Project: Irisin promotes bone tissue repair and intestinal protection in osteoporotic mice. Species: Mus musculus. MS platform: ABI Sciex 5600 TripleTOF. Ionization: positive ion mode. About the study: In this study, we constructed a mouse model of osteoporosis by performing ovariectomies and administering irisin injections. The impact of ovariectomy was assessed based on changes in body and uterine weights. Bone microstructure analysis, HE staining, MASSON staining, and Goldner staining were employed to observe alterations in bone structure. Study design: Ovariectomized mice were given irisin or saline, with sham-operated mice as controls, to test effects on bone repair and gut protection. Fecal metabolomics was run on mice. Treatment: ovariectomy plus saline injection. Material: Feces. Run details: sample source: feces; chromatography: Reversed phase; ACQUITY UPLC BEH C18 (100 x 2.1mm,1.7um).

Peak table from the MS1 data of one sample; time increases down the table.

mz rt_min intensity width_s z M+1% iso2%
178.946 1.11 1.8e6 12 - - -
386.990 1.11 1.0e6 5 - - -
129.128 1.11 8.9e5 11 - - -
91.040 1.12 2.5e6 48 - - -
308.975 1.12 1.5e6 5 - - -
281.052 1.12 9.7e5 8 - - -
157.035 1.13 8.6e6 7 - - -
223.064 1.13 4.7e6 41 - - -
256.961 1.13 1.4e6 5 - - -
118.083 1.13 1.4e6 9 - - -
297.083 1.13 1.3e6 30 - - -
111.117 1.13 1.1e6 12 - - -
80.021 1.15 6.3e6 21 - - -
173.092 1.15 5.0e6 5 - - -
169.036 1.15 4.1e6 4 - - -
203.103 1.15 3.8e6 5 - - -
178.144 1.15 2.5e6 3 - - -
210.077 1.15 1.0e6 5 - - -
290.135 1.17 9.1e6 3 - - -
260.125 1.17 8.5e6 3 - - -
158.118 1.17 8.4e6 3 - - -
146.154 1.17 7.7e6 3 - - -
231.098 1.17 7.2e6 4 - - -
242.114 1.17 7.1e6 3 - - -
176.128 1.17 7.1e6 3 - - -
171.149 1.17 6.8e6 4 - - -
307.187 1.17 6.7e6 3 - - -
168.066 1.17 6.4e6 3 - - -
203.139 1.17 6.4e6 4 - - -
143.118 1.17 6.3e6 3 - - -
128.107 1.17 5.8e6 3 - - -
168.113 1.17 5.7e6 3 - - -
257.114 1.17 5.5e6 3 - - -
190.119 1.17 5.5e6 3 - - -
171.113 1.17 4.9e6 3 - - -
175.108 1.17 4.6e6 3 - - -
241.119 1.17 4.4e6 4 - - -
244.093 1.17 4.2e6 5 - - -
231.134 1.17 3.9e6 3 - - -
224.140 1.17 3.9e6 3 - - -
186.088 1.17 3.8e6 6 - - -
99.092 1.17 3.7e6 3 - - -
258.109 1.17 3.6e6 3 - - -
126.092 1.17 3.6e6 3 - - -
285.145 1.17 3.5e6 3 - - -
199.108 1.17 3.5e6 4 - - -
226.119 1.17 3.5e6 3 - - -
97.077 1.17 3.4e6 3 - - -
231.171 1.17 3.4e6 4 - - -
146.093 1.17 3.3e6 3 - - -
213.087 1.17 3.2e6 3 - - -
304.151 1.17 3.2e6 5 - - -
288.203 1.17 3.2e6 3 - - -
442.192 1.17 3.2e6 3 - - -
154.098 1.17 3.2e6 5 - - -
331.235 1.17 3.1e6 3 - - -
217.155 1.17 3.0e6 4 - - -
174.118 1.17 3.0e6 3 - - -
216.124 1.17 2.8e6 4 - - -
167.070 1.17 2.8e6 3 - - -
247.166 1.17 2.7e6 3 - - -
283.141 1.17 2.7e6 3 - - -
172.097 1.17 2.7e6 4 - - -
305.135 1.17 2.6e6 3 - - -
277.140 1.17 2.5e6 3 - - -
153.066 1.17 2.5e6 3 - - -
201.124 1.17 2.5e6 4 - - -
300.120 1.17 2.4e6 3 - - -
272.125 1.17 2.3e6 3 - - -
347.229 1.17 2.3e6 3 - - -
223.108 1.17 2.2e6 3 - - -
156.077 1.17 2.2e6 6 - - -
252.171 1.17 2.1e6 3 - - -
398.167 1.17 2.1e6 3 - - -
349.161 1.17 2.1e6 3 - - -
238.155 1.17 2.0e6 3 - - -
183.113 1.17 2.0e6 4 - - -
240.098 1.17 2.0e6 3 - - -
271.129 1.17 2.0e6 4 - - -
294.119 1.17 1.9e6 5 - - -
320.146 1.17 1.9e6 3 - - -
236.092 1.17 1.9e6 3 - - -
263.161 1.17 1.9e6 3 - - -
287.161 1.17 1.8e6 3 - - -
226.070 1.17 1.8e6 5 - - -
381.188 1.17 1.8e6 3 - - -
286.140 1.17 1.8e6 3 - - -
216.627 1.17 1.7e6 3 - - -
257.125 1.17 1.7e6 3 - - -
248.113 1.17 1.7e6 7 - - -
257.150 1.17 1.7e6 4 - - -
189.087 1.17 1.7e6 5 - - -
317.135 1.17 1.7e6 3 - - -
284.161 1.17 1.7e6 3 - - -
235.144 1.17 1.6e6 3 - - -
153.102 1.17 1.6e6 4 - - -
282.120 1.17 1.6e6 3 - - -
273.109 1.17 1.6e6 22 - - -
337.161 1.17 1.5e6 3 - - -
159.029 1.17 1.5e6 5 - - -
